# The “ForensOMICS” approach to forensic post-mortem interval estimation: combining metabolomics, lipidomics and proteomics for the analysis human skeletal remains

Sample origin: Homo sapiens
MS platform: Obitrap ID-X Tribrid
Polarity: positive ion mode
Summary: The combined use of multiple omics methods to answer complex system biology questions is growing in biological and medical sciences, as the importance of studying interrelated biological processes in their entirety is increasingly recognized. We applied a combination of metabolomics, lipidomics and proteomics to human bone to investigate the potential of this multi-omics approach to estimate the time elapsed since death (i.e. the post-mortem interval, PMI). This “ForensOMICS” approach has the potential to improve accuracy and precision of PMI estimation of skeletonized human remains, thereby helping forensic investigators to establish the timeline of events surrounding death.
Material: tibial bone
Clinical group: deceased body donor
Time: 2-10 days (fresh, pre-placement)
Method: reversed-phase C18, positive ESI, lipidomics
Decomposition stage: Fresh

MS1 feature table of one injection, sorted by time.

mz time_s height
672.5254 813 5.9e5
848.7681 815 3.1e6
850.7824 815 2.9e6
918.8471 817 1.3e6
863.8241 818 1.1e6
898.7893 818 6.1e5
890.8514 818 5.9e5
867.7757 818 6.8e5
862.8207 820 1.7e6
836.8054 820 1.4e6
864.8329 820 6.8e5
841.7612 820 6.2e5
567.3614 824 1.1e6
749.5389 824 7.3e5
625.7284 824 7.2e5
621.8944 826 9.4e5
464.2998 826 5.7e5
744.5830 827 1.4e6
628.4989 827 7.9e5
525.0426 828 7.9e5
613.0955 828 6.9e5
958.8783 828 5.9e5
938.8220 828 5.8e5
911.8027 831 2.6e6
960.8921 831 1.1e6
937.8185 831 9.7e5
642.4453 832 6.2e5
880.8311 833 9.4e5
504.7018 835 7.0e5
495.3581 836 5.9e5
902.8150 840 2.0e6
904.8286 840 1.3e6
874.7835 841 2.1e6
848.7675 841 1.6e6
850.7819 841 1.1e6
611.3874 843 7.5e5
953.6492 844 7.1e5
713.5104 844 5.8e5
671.4626 844 5.8e5
902.8146 845 8.2e5
508.6602 848 8.5e5
968.1656 851 1.1e6
478.9752 851 9.8e5
695.1470 851 8.8e5
552.6859 853 1.3e6
596.3778 853 1.1e6
864.0371 853 6.6e5
934.8781 858 6.0e5
874.7833 860 7.7e5
820.0115 863 9.9e5
611.0530 865 8.6e5
666.4224 867 5.7e5
876.7986 868 1.6e6
902.8155 868 9.2e5
571.4600 871 1.4e6
797.4971 871 1.2e6
909.6223 871 9.1e5
779.0486 871 8.9e5
645.4965 871 5.8e5
705.5130 874 6.8e5
876.7990 876 1.6e6
626.0632 877 7.1e5
583.7447 878 1.0e6
611.3876 878 7.8e5
671.4623 878 7.7e5
1097.7948 879 1.1e6
656.7871 879 5.8e5
564.0714 879 7.5e5
876.7995 880 2.0e6
902.8153 880 1.1e6
461.3640 880 7.5e5
876.7998 884 2.8e6
902.8161 884 1.4e6
641.7773 884 9.9e5
875.7872 884 6.5e5
705.9847 884 6.4e5
909.6222 885 1.0e6
493.9852 885 8.8e5
902.8151 890 1.8e6
874.7842 890 1.3e6
848.7685 890 1.2e6
904.8283 890 9.9e5
1141.8203 892 9.2e5
1170.8543 892 7.3e5
